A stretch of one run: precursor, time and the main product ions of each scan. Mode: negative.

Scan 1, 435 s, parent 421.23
126.91 (100)
160.84 (39)
221.88 (28)
421.22 (86)

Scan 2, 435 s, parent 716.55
126.91 (100)
172.84 (17)
174.84 (10)
214.83 (21)
216.82 (6)
216.83 (31)
218.83 (10)
296.76 (5)
312.29 (7)
350.83 (7)
352.83 (5)
396.80 (5)
402.77 (6)
458.76 (7)
476.68 (5)
522.67 (6)
524.66 (10)
540.68 (9)

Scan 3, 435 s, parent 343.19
126.90 (16)
343.17 (8)
343.19 (100)

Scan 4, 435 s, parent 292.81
190.10 (51)
293.18 (100)

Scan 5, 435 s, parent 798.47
126.91 (100)
247.88 (20)

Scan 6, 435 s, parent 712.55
116.93 (12)
126.91 (100)
158.84 (13)
170.84 (8)
172.85 (9)
190.88 (18)
214.83 (32)
216.83 (27)
348.84 (10)
376.83 (8)
476.68 (11)

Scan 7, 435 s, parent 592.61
126.91 (100)
310.85 (32)
349.86 (35)

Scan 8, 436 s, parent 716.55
100.96 (8)
126.91 (100)
163.00 (14)
170.84 (12)
172.85 (14)
174.84 (10)
190.88 (9)
214.83 (32)
216.83 (74)
218.83 (30)
270.91 (7)
296.76 (12)
350.83 (8)
378.83 (14)
414.77 (9)
431.76 (8)
540.68 (9)
542.68 (9)
558.61 (10)
624.60 (8)
711.09 (6)

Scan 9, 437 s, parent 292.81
220.15 (85)
293.18 (100)

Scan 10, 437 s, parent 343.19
343.17 (17)
343.19 (100)

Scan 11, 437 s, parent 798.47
116.93 (30)
126.91 (100)
276.80 (30)
494.67 (30)

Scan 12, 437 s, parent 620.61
116.93 (67)
126.91 (93)
216.83 (100)

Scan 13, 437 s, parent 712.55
126.90 (100)
126.95 (7)
172.84 (7)
182.83 (14)
214.84 (15)
216.83 (11)
268.91 (17)
296.76 (10)
458.76 (9)
556.61 (8)

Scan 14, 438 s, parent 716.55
126.91 (100)
174.84 (11)
180.83 (8)
192.88 (7)
214.83 (14)
216.83 (64)
217.59 (7)
218.83 (16)
240.91 (8)
322.84 (7)
350.84 (12)
352.84 (12)
378.81 (7)
378.83 (7)
414.77 (11)
458.76 (10)
540.66 (7)
606.59 (10)
620.60 (7)
622.60 (12)

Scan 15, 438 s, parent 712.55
116.93 (9)
126.90 (100)
190.88 (9)
214.84 (35)
216.83 (38)
414.76 (12)

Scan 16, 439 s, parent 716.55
103.00 (6)
126.91 (100)
172.84 (7)
174.84 (6)
210.92 (8)
214.84 (10)
216.83 (39)
218.83 (15)
296.76 (10)
334.84 (6)
350.83 (7)
378.82 (7)
430.76 (7)
458.76 (11)
522.67 (7)
540.68 (10)
604.59 (6)

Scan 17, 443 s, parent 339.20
126.91 (32)
339.20 (100)

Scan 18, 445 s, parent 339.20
339.20 (100)

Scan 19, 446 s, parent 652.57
126.91 (100)
236.96 (11)
238.76 (14)
412.80 (14)

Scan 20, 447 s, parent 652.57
126.91 (100)
160.84 (25)
234.95 (17)
238.75 (38)
240.75 (23)
240.75 (22)
242.75 (16)
432.71 (23)
592.46 (25)

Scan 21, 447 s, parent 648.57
126.91 (100)
158.84 (60)
160.84 (30)
216.84 (38)
238.75 (30)
430.71 (26)

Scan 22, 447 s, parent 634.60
126.91 (100)
140.87 (15)
412.75 (41)
413.75 (17)
414.75 (19)
494.67 (39)
496.67 (21)

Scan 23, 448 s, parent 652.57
126.91 (100)
240.76 (25)
276.80 (14)
289.96 (13)
313.01 (17)
316.87 (13)
399.79 (14)
410.81 (14)

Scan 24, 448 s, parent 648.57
126.90 (100)
160.84 (60)
216.83 (21)
218.82 (21)
238.59 (31)
238.75 (25)
315.88 (22)
374.02 (23)

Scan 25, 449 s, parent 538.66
333.82 (100)

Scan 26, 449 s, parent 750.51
116.93 (9)
126.90 (100)
494.67 (33)
520.66 (11)
594.56 (9)
596.55 (10)

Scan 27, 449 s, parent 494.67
126.91 (100)

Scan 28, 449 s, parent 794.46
112.98 (10)
116.93 (14)
126.91 (100)
428.75 (11)
458.73 (12)
636.51 (8)
682.50 (8)

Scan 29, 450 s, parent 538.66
126.91 (89)
268.91 (42)
348.85 (38)
414.73 (34)
442.77 (61)
444.78 (100)
538.71 (71)

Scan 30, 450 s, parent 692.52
126.90 (100)
158.84 (38)
160.84 (30)
192.88 (17)
236.76 (36)
238.75 (47)
358.83 (12)
374.85 (11)
448.99 (14)
452.77 (12)

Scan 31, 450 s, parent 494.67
126.91 (100)
172.84 (55)

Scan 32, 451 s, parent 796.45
126.90 (100)
160.84 (6)
182.83 (9)
184.82 (6)
199.48 (6)
460.74 (6)
494.67 (6)
538.67 (6)
638.51 (7)

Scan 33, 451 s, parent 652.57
126.91 (100)
158.85 (22)
182.83 (20)
238.76 (16)
240.75 (26)
364.85 (17)

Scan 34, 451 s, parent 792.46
116.93 (32)
126.91 (100)
182.82 (14)
322.72 (17)
359.83 (14)
428.74 (15)
492.67 (19)
494.67 (17)
636.52 (31)
638.52 (20)
700.50 (15)

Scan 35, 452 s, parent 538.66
126.91 (100)

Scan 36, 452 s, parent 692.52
116.93 (15)
126.90 (100)
158.85 (79)
159.84 (19)
160.84 (46)
236.76 (53)
238.75 (57)
248.75 (16)
250.75 (18)
304.83 (15)
358.82 (19)
360.82 (19)
440.74 (33)
474.67 (34)

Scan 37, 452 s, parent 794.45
126.91 (100)
136.88 (20)
216.84 (20)
456.74 (16)
494.67 (40)
522.67 (19)
538.66 (32)
540.67 (19)
600.58 (19)
638.52 (19)
700.51 (18)

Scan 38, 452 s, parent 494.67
126.91 (100)

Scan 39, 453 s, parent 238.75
221.07 (100)

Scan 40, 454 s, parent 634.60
126.91 (64)
394.84 (11)
412.75 (54)
414.75 (50)
416.75 (20)
472.75 (21)
494.67 (100)
495.68 (12)
496.67 (53)

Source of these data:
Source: Asparagopsis taxiformis
Acquired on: Bruker timsTOF
Study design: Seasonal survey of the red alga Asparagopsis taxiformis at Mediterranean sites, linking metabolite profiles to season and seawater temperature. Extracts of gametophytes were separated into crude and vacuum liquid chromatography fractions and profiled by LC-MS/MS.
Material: gametophyte thalli
Time: Winter
Sampling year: 2023
This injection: temp: 17; month: 2
Project: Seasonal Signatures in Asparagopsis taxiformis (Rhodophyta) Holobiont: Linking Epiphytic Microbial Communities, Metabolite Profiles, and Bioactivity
